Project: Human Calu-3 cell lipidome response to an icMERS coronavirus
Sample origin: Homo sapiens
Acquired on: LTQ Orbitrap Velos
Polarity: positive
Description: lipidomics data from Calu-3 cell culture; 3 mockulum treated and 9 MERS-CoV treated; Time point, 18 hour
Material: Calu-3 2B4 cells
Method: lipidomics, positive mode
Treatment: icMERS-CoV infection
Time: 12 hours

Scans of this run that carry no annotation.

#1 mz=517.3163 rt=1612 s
strong (>30%): 323.1165 499.4908
medium (5-30%): 225.1718 241.1890 321.0829 359.4316 377.1931 378.2378 391.2438 415.4199 417.4210 429.3971 432.3844 435.2649 439.2933 442.0120 443.3161 457.3095 459.3711 461.3849 464.1820 471.5001 472.7992 473.5438 481.4384 487.3518 498.6091 500.5385

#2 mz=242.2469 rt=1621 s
strong (>30%): 206.2631 224.2251 225.1337
medium (5-30%): 85.0916 100.0549 102.0253 107.9640 109.1135 125.0932 137.9793 142.1400 150.1944 169.0925 181.1399 182.1470 183.1417 184.0350 196.2159 200.1662 207.2111
weak (<5%): 115.1183 116.0143 124.1062 144.1196 189.1128 199.0876 201.1036 219.1009

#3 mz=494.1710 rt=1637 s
strong (>30%): 475.3846 476.4208
medium (5-30%): 409.1480 434.3333 436.4944 458.5125 477.4713
weak (<5%): 338.3881 412.4248 449.4769 459.4681 474.4449

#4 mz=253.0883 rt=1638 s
strong (>30%): 195.0449 211.0141 235.1718
medium (5-30%): 59.0288 109.0531 123.0550 137.1191 138.1162 150.9911 169.1597 175.0891 192.9900 196.1675 197.1205 207.2417 217.2329 236.1976
weak (<5%): 133.0257 134.9881 141.1587 153.1276 165.0830 181.1539 194.1468

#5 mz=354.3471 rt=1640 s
strong (>30%): 103.0242 175.0515 336.3590 337.2969
medium (5-30%): 123.0801 266.9539 285.0978 291.3163 294.3168 318.3003 319.3687
weak (<5%): 81.0672 151.1537 152.1189 269.0217 282.2909 295.2384 296.3284 298.3701 301.3181

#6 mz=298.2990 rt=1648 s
strong (>30%): 263.2623 281.2791
medium (5-30%): 280.2390
weak (<5%): 261.2602 262.2881

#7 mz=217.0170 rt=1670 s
strong (>30%): 217.0177
medium (5-30%): 111.0437 155.0701 173.0805
weak (<5%): 114.0908 115.0497 135.0810 157.0966 158.0132 158.1068 159.1174 161.0596 161.0958 161.1333 174.9705 175.1116 175.9839 177.0070 187.0053 189.0914 189.1276 193.0209 199.0975

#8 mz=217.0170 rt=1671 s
strong (>30%): 155.0303 156.9727 173.1137 199.0308
medium (5-30%): 111.0352 114.9868 129.0748 135.0019 147.0430 157.9002 161.0468 175.0669 175.9973 189.1406 198.1750
weak (<5%): 83.0963 119.0221 132.8889 159.0356

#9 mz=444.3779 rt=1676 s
strong (>30%): 109.1009 300.3257 426.4291
medium (5-30%): 90.9997 128.9526 134.8665 164.9198 236.1462 272.0111 274.9102 296.3304 305.0569 311.2954 325.3105 342.7180 343.4225 381.7730 386.3594 388.2102
weak (<5%): 97.8977

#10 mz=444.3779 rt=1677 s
strong (>30%): 300.3057 426.4001
medium (5-30%): 296.3439 311.3216 325.3540 360.0123 384.2831 386.3038 388.3061 427.3889 429.2141
weak (<5%): 109.0854 229.1333 263.2013 319.3169 324.7043 334.2573 363.1402 371.3096 381.2267 408.4188

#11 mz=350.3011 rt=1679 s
strong (>30%): 332.2673 333.2908
medium (5-30%): 123.0717 125.1345 212.1924 252.2263 264.8971 266.2081 290.1953 292.1932 304.3123 315.2809 320.3382 347.3354
weak (<5%): 83.0731 110.0000 150.9978 164.0882 166.0606 204.1810 222.1363 233.0636 234.1932 238.2657 247.2607 278.3059 299.3679 314.3442

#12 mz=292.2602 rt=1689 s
strong (>30%): 274.2497 275.2200
medium (5-30%): 81.0181 123.1347 136.0843 137.0983 161.1040 167.1124 177.1998 193.0564 194.1908 207.0534 222.1549 232.1760 233.0706 250.1990 273.2488
weak (<5%): 95.1076 109.1205 156.1238 169.2041 179.0824 195.9097 207.8875 215.1968 218.2634 234.7894 236.2572

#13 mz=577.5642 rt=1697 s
strong (>30%): 282.2334 296.2549
medium (5-30%): 265.1682 559.4973 560.4511
weak (<5%): 261.2405 279.2642 517.4243

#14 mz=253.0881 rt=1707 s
strong (>30%): 193.0394 195.0524 211.0235 235.2176
medium (5-30%): 129.0710 151.1375 169.0273 176.9974 179.2057 194.0697 196.2021 207.2103 217.1195 225.2683 236.1771
weak (<5%): 109.0867 111.1380 121.1624 138.0397 139.1712 163.1404 165.1551 191.9084 210.1248 218.2286

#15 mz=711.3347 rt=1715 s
strong (>30%): 653.2921
medium (5-30%): 369.2077 626.2050 693.7349
weak (<5%): 447.2513 520.3068 651.6043 655.4750 680.6484 692.7118 694.5437

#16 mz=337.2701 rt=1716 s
strong (>30%): 307.2759 319.3745
medium (5-30%): 95.0179 97.0440 109.0786 111.1009 123.0839 125.1113 137.1182 151.1986 179.1776 193.1577 207.2048 239.2535 263.2502 277.2829 279.1175 280.2871 281.2861 283.2396 291.3604 320.2225
weak (<5%): 141.1291 169.1331 205.1676 209.2310 221.2293 306.2971

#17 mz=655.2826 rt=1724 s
strong (>30%): 543.1555 599.2195 655.2839
medium (5-30%): 410.0691 411.0633 542.1595 598.2221
weak (<5%): 128.9529 311.2972 331.0961 369.1828 409.0619

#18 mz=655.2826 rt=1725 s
strong (>30%): 599.2310
medium (5-30%): 543.2692 597.5328 598.2649 637.4081 638.3326
weak (<5%): 311.3410 370.1682 371.2881 448.2006 542.2672 595.3708

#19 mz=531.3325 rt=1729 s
strong (>30%): 513.4102
medium (5-30%): 217.0403 307.3262 335.3894 337.3673 361.3459 373.3472 401.4447 432.9076 445.9821 447.0628 455.2570 459.4873 468.1453 470.8850 471.5192 472.2809 473.4993 475.2421 487.4590 495.6922 500.1588 503.5333 504.7784 514.3719
weak (<5%): 431.4840 522.0601 522.7650

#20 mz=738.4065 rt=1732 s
strong (>30%): 548.3399
medium (5-30%): 213.1175 532.3275 549.3233
weak (<5%): 530.4432 720.4510 721.5427

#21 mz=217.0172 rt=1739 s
strong (>30%): 155.1353 157.0876 173.0723 199.0736
medium (5-30%): 111.0164 114.1181 129.1258 156.1375 161.1555 174.1907 175.0612 176.0210 189.1606 200.1383
weak (<5%): 109.0524 149.0874 158.0581 159.0413

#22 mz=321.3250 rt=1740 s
strong (>30%): 303.2574
medium (5-30%): 109.1310 123.0715 135.0553 149.1279 151.1238 177.1717 195.2140 207.1664 209.0897 219.2716 222.8922 237.1614 239.0366 243.1413 247.1360 251.2627 261.2100 263.1542 275.3281 277.2000 279.2924 280.1512 285.2538 293.3084 304.2909 305.3151
weak (<5%): 287.3476

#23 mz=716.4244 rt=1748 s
strong (>30%): 207.0633 410.1962 548.3021
medium (5-30%): 184.1087 191.0892 285.1582 398.2843 508.4442 631.3871 659.3923 660.4785 698.4374 699.4957
weak (<5%): 165.0356 179.1733 604.4899 656.6293 672.1738 672.8795 688.6907

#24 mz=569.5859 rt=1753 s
strong (>30%): 284.2940 285.2976 286.3010
medium (5-30%): 128.9529
weak (<5%): 164.9189

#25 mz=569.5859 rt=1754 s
strong (>30%): 284.2860 285.2526 286.2389

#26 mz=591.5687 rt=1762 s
strong (>30%): 306.2293 307.2603 308.3311 531.2803 573.4832 574.5118
medium (5-30%): 447.4727 477.5065 491.6834 503.3356 506.3621 507.2746 517.5374 529.5975 532.4182 533.4501 534.2825 555.4677 561.3167 582.7834
weak (<5%): 184.0471 194.9971 465.1844 475.4471 539.2180 547.3990 548.8207 556.3309

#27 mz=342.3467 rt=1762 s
strong (>30%): 282.3151 324.3254
medium (5-30%): 300.3259

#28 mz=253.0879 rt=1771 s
strong (>30%): 193.0784 195.0150 211.1002 235.1732
medium (5-30%): 59.0545 109.1383 111.1082 137.0407 138.1299 139.1151 151.0957 169.0633 177.0015 178.2261 179.1483 196.1037 207.1547 217.2068 236.2366
weak (<5%): 83.0553 97.1114 112.9694 159.1357 189.2241 197.1121

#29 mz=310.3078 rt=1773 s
strong (>30%): 275.2616 292.2106 293.2425
medium (5-30%): 95.0625 109.0801 111.1152 114.0723 123.0191 128.0696 135.0929 142.0959 151.1313 156.0784 165.1395 170.2058 184.1865 191.1729 198.1206 212.2451 226.2243 240.2770 247.2737 250.1612 251.1637 252.2496 254.2513 265.2887 268.3203

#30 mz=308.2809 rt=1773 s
strong (>30%): 98.1275 104.1375 129.8395 136.0586 164.9198 276.9946 278.7746 290.1749 293.2694

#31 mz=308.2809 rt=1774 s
strong (>30%): 273.2649 290.2516 291.3215
medium (5-30%): 123.1494 156.0772 238.1950 266.0702 267.0574
weak (<5%): 84.0491 137.0892 141.1521 142.1160 149.1283 149.9081 170.1159 194.2432 196.2162 210.1993 220.2354 221.2446 222.1458 223.0423 226.1158 250.3035 251.1738 252.3105 272.2866 293.3668

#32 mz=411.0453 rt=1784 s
strong (>30%): 216.9799
medium (5-30%): 320.3180 337.3482 338.3436 351.2995 356.2997 392.4510 393.4286
weak (<5%): 339.2892 350.3344 355.3344 375.3744 394.3154

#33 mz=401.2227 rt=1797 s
strong (>30%): 345.1715
medium (5-30%): 346.1773 365.3607 383.3197
weak (<5%): 354.3617 355.3166 371.4447 384.3524

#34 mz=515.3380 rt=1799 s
strong (>30%): 403.2025 441.2542 459.2652
medium (5-30%): 128.9534 291.0782 347.1400 385.1928
weak (<5%): 164.9205

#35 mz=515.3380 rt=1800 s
strong (>30%): 459.2919
medium (5-30%): 441.3141 497.4232
weak (<5%): 455.2997 457.2442 471.2276 496.4383 498.4312

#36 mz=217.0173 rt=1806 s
strong (>30%): 155.0277 157.0023 173.0863 199.1031
medium (5-30%): 115.0416 129.0687 147.1920 157.9666 161.0311 171.0473 174.9788 176.0304 189.1487

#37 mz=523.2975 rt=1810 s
strong (>30%): 325.1149 401.2218
medium (5-30%): 116.9560 193.0572 221.0451 309.1432 505.5001
weak (<5%): 114.9287 297.2214 445.2641 504.8603

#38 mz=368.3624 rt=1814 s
strong (>30%): 340.3528 350.3170
medium (5-30%): 319.3904 351.2426
weak (<5%): 308.2790 323.3241 324.3300 341.3606

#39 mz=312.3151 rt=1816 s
strong (>30%): 277.2551 294.2648 295.2677
medium (5-30%): 275.2670 276.2523
weak (<5%): 213.1404 241.1991 256.2349

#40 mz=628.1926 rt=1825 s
strong (>30%): 223.0408 371.1526
medium (5-30%): 206.9142 341.2880 355.0751 445.1176 543.0688 567.3502 568.3746 569.3884 570.8347 593.2419 609.3345 610.4796 611.4743
weak (<5%): 285.1609 339.7943 353.1562 389.1678 415.3010 439.4302 516.3890 525.5319 540.3308 544.0306 553.4646 585.6782 587.0349

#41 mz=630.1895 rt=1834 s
strong (>30%): 373.2055 447.2263 570.4186 571.5251 572.4976 595.2781 612.5422
medium (5-30%): 207.1151 223.1275 225.0317 243.0335 346.2858 356.1757 357.0824 371.2656 372.2961 446.4329 455.2372 480.9833 517.4372 543.4156 545.4073 569.6511 586.6458 588.0547 589.0576 611.4982 613.5489

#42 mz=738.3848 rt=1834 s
strong (>30%): 738.3857
medium (5-30%): 548.2503 695.3473
weak (<5%): 91.9443 128.9532 184.0728 229.0990 248.8984 262.0421 452.5029 533.2400 546.2523 664.5345

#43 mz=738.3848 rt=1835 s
strong (>30%): 548.3273 695.4622
medium (5-30%): 653.2171 679.6635 694.4833 720.7247 721.5728
weak (<5%): 597.9463 640.5973 682.5059 707.2403 719.7432

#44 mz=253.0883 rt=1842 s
strong (>30%): 193.0453 195.0552 211.0956 235.2623
medium (5-30%): 138.1010 151.0812 168.8255 175.1433 178.1661 179.1974 196.1490 197.1507 207.2131 218.2351 236.2908
weak (<5%): 95.0002 98.0633 99.0221 115.1144 116.9896 129.0585 137.1276 141.0399 153.0274 156.1200 194.1121 210.1179 234.2983

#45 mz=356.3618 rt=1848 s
strong (>30%): 266.9988 267.9987 268.9957 285.0093 286.0098 287.0064 338.3410
medium (5-30%): 101.0995 128.9530 239.0688 267.9677 295.2986 296.3287 300.9701 310.3074 310.3456 316.8553

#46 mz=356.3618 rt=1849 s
strong (>30%): 267.9830 338.3372 339.2843
medium (5-30%): 266.9655 269.0025 286.0737 287.0034 295.2649 296.2255 310.3614 311.2044 312.0973 320.2512 341.0699
weak (<5%): 87.9981 103.1251 227.0575 234.2156 239.1897 258.2607 270.0465 272.0325 284.0717 298.3052 308.3622 314.3338 326.3386 340.1339

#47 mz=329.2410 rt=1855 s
strong (>30%): 251.0942 252.9511 255.1075 298.3655 299.3574 311.2523
medium (5-30%): 123.1186 137.0357 174.9763 177.1220 181.1096 183.1343 189.1267 195.0983 197.1913 201.2329 209.1499 231.1830 259.2624 269.2406 271.2455 273.0871 283.3219 285.2194 287.3312 293.2965 301.3526 312.3109

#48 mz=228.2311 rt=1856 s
strong (>30%): 128.1083 168.0980 193.1754 210.0822 211.1095
medium (5-30%): 70.9697 88.0332 102.1162 115.0920 116.0837 121.0382 142.0648 144.1331 154.1723 155.0622 156.0608 164.0800 166.1075 168.9760 170.1520 171.1586 172.1884 182.1255 183.1469 184.0813 186.1893 192.1310 211.9036

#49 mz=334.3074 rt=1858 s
strong (>30%): 316.2678 317.3115
medium (5-30%): 111.0397 123.0407 128.0066 137.8215 163.1258 164.0389 171.1750 176.1457 178.1817 180.1457 184.1416 189.1386 190.2154 194.0654 220.0562 222.1903 234.1840 236.0772 242.2808 260.7982 264.2998 272.2463 278.1720 292.2253 298.3542 299.3555

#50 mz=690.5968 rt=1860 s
strong (>30%): 184.0135 630.5478 631.4245 634.4219 672.6988 673.5618
medium (5-30%): 329.2970 330.2661 344.2960 381.2873 382.3137 385.3154 404.4609 405.3750 463.4007 504.6853 571.7701 578.4504 585.6422 602.6423 605.4942 617.5463 632.4078 633.2898 645.7468 647.5374 654.5421 660.9738

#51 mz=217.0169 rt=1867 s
strong (>30%): 155.0094 157.0652 173.0437 199.0934
medium (5-30%): 115.0214 175.1000 175.9625
weak (<5%): 111.0940 114.0440 119.0906 129.0123 149.1840 159.1277 170.1050 200.0193
